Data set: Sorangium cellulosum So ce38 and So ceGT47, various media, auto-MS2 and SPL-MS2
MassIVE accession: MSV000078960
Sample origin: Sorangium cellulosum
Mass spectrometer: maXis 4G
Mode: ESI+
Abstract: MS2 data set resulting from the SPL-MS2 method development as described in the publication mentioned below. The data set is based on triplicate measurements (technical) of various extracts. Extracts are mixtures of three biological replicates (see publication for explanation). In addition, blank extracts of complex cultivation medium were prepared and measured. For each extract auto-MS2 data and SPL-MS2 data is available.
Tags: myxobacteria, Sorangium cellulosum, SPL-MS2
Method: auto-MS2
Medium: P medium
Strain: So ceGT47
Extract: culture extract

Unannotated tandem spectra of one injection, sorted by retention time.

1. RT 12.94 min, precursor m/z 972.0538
**Small [up to 10%]** 247.0577, 313.2655, 466.2631, 497.2844
**Medium [10 to 30%]** 312.2614, 447.2506, 465.2592
**Large [over 30%]** 311.2581

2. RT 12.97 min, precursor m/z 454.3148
**Small [up to 10%]** 239.2364, 283.2814, 369.3079, 434.9667
**Medium [10 to 30%]** 282.2793, 314.2760
**Large [over 30%]** 313.2737

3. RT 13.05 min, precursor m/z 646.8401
**Small [up to 10%]** 612.3630
**Medium [10 to 30%]** 250.1247, 265.1449, 368.2039, 386.2149, 410.2125, 428.2251, 456.2191, 474.2291, 574.3328, 593.3455, 611.3573, 629.3682
**Large [over 30%]** 264.1416, 292.1361, 592.3430, 610.3538, 628.3641

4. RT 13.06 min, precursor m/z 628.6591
**Medium [10 to 30%]** 265.1462, 278.1208, 292.1347, 354.1856, 368.2035, 386.2137, 442.2059, 454.2384, 456.2234, 460.2157, 560.3188, 592.3445, 596.3376, 610.3566, 611.3566
**Large [over 30%]** 250.1263, 264.1409, 614.3513

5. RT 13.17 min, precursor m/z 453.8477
**Small [up to 10%]** 155.0101
**Medium [10 to 30%]** 283.2829, 300.2609
**Large [over 30%]** 282.2786, 299.2581

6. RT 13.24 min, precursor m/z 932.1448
**Medium [10 to 30%]** 201.1643, 211.1492, 217.1218, 225.1121, 241.1950, 343.1897, 421.2731, 799.4766, 818.4897, 877.5610
**Large [over 30%]** 193.1585, 439.2820, 457.2937, 817.4858, 895.5698, 896.5744, 913.5817, 914.5844

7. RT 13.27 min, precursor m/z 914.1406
**Medium [10 to 30%]** 297.1854
**Large [over 30%]** 185.1321, 193.1593, 197.1328, 201.1637, 213.1639, 287.1637, 325.1786, 343.1904, 421.2723, 439.2827, 455.2785, 457.2952, 799.4766, 817.4864, 877.5613, 895.5700, 896.5735

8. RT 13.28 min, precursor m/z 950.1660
**Medium [10 to 30%]** 421.2719, 915.5892
**Large [over 30%]** 201.1636, 299.2577, 325.2724, 339.2871, 439.2834, 457.2930, 480.3077, 799.4778, 817.4857, 835.4971, 895.5698, 896.5705, 913.5820, 914.5823, 931.5927, 932.5964

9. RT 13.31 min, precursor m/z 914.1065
**Medium [10 to 30%]** 199.1480, 211.1465, 253.1967, 421.2735, 437.2677
**Large [over 30%]** 187.1489, 191.1068, 193.1592, 201.1646, 215.1794, 267.2097, 343.1901, 439.2826, 455.2770, 457.2927, 458.2950, 895.5709, 896.5742

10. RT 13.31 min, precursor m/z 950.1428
**Small [up to 10%]** 799.4755, 895.5692, 932.5941
**Medium [10 to 30%]** 193.1597, 299.2570, 300.2621, 325.2724, 340.2928, 439.2831, 457.2932, 462.2974, 481.3105, 817.4892, 913.5828, 914.5828, 931.5948
**Large [over 30%]** 339.2891, 480.3076

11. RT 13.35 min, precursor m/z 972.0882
**Small [up to 10%]** 339.2873, 401.1922, 439.2834, 457.2948, 480.3069, 499.2930
**Medium [10 to 30%]** 326.2766
**Large [over 30%]** 325.2733, 497.2870, 498.2892

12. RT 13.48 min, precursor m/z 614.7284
**Small [up to 10%]** 252.1230, 266.1210, 298.2740, 443.2072, 462.2169, 579.3329, 598.3452
**Medium [10 to 30%]** 251.1287, 278.1208, 320.2560, 442.2034, 461.2184, 578.3282, 597.3412
**Large [over 30%]** 250.1261, 268.1366, 460.2146, 596.3387

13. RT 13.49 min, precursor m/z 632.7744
**Small [up to 10%]** 252.1229, 266.1213, 296.1307, 443.2071, 579.3314, 598.3416, 615.3533
**Medium [10 to 30%]** 251.1292, 268.1368, 278.1210, 442.2040, 461.2182, 578.3291, 597.3426, 614.3504
**Large [over 30%]** 250.1267, 460.2149, 596.3405

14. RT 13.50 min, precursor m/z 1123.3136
**Small [up to 10%]** 268.1365, 442.2033, 461.2159, 494.3225, 578.3279, 579.3283, 598.3414, 617.3484
**Medium [10 to 30%]** 250.1254, 460.2135, 616.3523
**Large [over 30%]** 596.3383, 597.3410, 614.3491, 615.3530

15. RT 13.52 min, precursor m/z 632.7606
**Small [up to 10%]** 266.1208, 372.1985, 443.2066, 560.3177, 579.3315, 598.3422
**Medium [10 to 30%]** 251.1293, 268.1366, 278.1210, 442.2038, 461.2172, 578.3286, 597.3430, 614.3504, 615.3522
**Large [over 30%]** 250.1267, 460.2151, 596.3403

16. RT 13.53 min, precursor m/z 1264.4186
**Small [up to 10%]** 460.2142, 598.3420, 616.3534
**Medium [10 to 30%]** 597.3427
**Large [over 30%]** 596.3403, 614.3516, 615.3543

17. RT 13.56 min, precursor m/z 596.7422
**Medium [10 to 30%]** 251.1272, 267.1323, 278.1199, 354.1884, 579.3331
**Large [over 30%]** 250.1252, 268.1355, 460.2150, 578.3278

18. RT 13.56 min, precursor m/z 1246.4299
**Small [up to 10%]** 578.3281, 597.3423, 617.3539
**Medium [10 to 30%]** 596.3378, 616.3530
**Large [over 30%]** 614.3499, 615.3524

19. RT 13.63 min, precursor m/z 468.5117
**Small [up to 10%]** 216.0635, 275.0922, 297.2991, 299.2567, 327.3342, 329.2970, 373.1922, 407.2558, 455.1816
**Medium [10 to 30%]** 296.2939
**Large [over 30%]** 327.2890, 328.2926

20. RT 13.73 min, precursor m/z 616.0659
**Small [up to 10%]** 463.2335
**Medium [10 to 30%]** 222.0952, 251.1290, 278.1207, 354.1896, 372.1996, 398.2141, 408.1971, 427.2108, 445.2210, 544.3197, 562.3315, 598.3549, 614.3484
**Large [over 30%]** 250.1259, 426.2081, 444.2192, 462.2296

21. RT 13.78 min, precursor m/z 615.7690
**Medium [10 to 30%]** 222.0934, 251.1297, 268.1382, 278.1223, 372.1987, 408.1978, 427.2114, 445.2222, 460.2145, 462.2302, 463.2310, 562.3314, 580.3439, 596.3378, 598.3522
**Large [over 30%]** 250.1264, 426.2084, 444.2206

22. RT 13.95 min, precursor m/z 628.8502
**Small [up to 10%]** 248.1139, 252.1208, 266.1207, 267.1262, 269.1382, 386.2148, 592.3453
**Medium [10 to 30%]** 251.1293, 268.1358, 278.1203, 456.2194, 457.2221, 475.2337, 611.3572, 612.3551
**Large [over 30%]** 250.1258, 474.2300, 610.3545

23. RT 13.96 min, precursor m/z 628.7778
**Small [up to 10%]** 252.1239, 266.1214, 386.2141, 414.2066, 438.2107, 473.2892, 593.3460, 612.3522
**Medium [10 to 30%]** 251.1297, 268.1352, 278.1199, 456.2180, 475.2303, 592.3442
**Large [over 30%]** 250.1263, 474.2298, 610.3552, 611.3569

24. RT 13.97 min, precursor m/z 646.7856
**Small [up to 10%]** 384.1964, 457.2198
**Medium [10 to 30%]** 251.1298, 264.1414, 266.1200, 268.1371, 278.1212, 456.2189, 475.2332, 592.3433, 593.3460, 612.3591, 629.3696
**Large [over 30%]** 250.1257, 474.2291, 610.3538, 611.3574, 628.3658

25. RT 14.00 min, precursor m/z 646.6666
**Small [up to 10%]** 386.2145, 457.2210, 593.3473, 612.3553, 630.3712
**Medium [10 to 30%]** 251.1298, 268.1369, 278.1193, 456.2191, 475.2325, 592.3437, 629.3683
**Large [over 30%]** 250.1257, 264.1414, 474.2291, 610.3543, 611.3577, 628.3647

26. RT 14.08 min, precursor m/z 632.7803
**Small [up to 10%]** 267.1290, 542.3064, 614.3483
**Medium [10 to 30%]** 251.1292, 266.1205, 268.1363, 278.1215, 354.1881, 372.1985, 430.2037, 442.2028, 460.2138, 560.3186, 579.3308
**Large [over 30%]** 250.1261, 578.3289, 596.3394, 597.3421

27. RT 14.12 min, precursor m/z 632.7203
**Small [up to 10%]** 296.1309, 614.3489
**Medium [10 to 30%]** 251.1292, 266.1213, 268.1361, 278.1212, 354.1882, 372.1979, 400.1930, 430.2042, 442.2042, 460.2142, 560.3177, 579.3314, 597.3423
**Large [over 30%]** 250.1265, 578.3295, 596.3403

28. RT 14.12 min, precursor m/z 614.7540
**Small [up to 10%]** 355.1925, 542.3069, 580.3283
**Medium [10 to 30%]** 251.1291, 266.1210, 278.1211, 296.1318, 354.1904, 372.1989, 430.2053, 460.2144, 560.3170, 579.3308, 598.3410
**Large [over 30%]** 250.1259, 578.3270, 596.3384, 597.3430

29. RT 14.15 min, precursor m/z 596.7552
**Medium [10 to 30%]** 266.1195, 299.9686, 497.2933, 579.3359
**Large [over 30%]** 250.1246, 278.1221, 444.2177, 578.3291

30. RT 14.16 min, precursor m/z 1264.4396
**Small [up to 10%]** 372.1996, 560.3169, 579.3300, 616.3520, 632.3594
**Medium [10 to 30%]** 578.3289, 598.3402, 615.3525
**Large [over 30%]** 596.3394, 597.3417, 614.3492
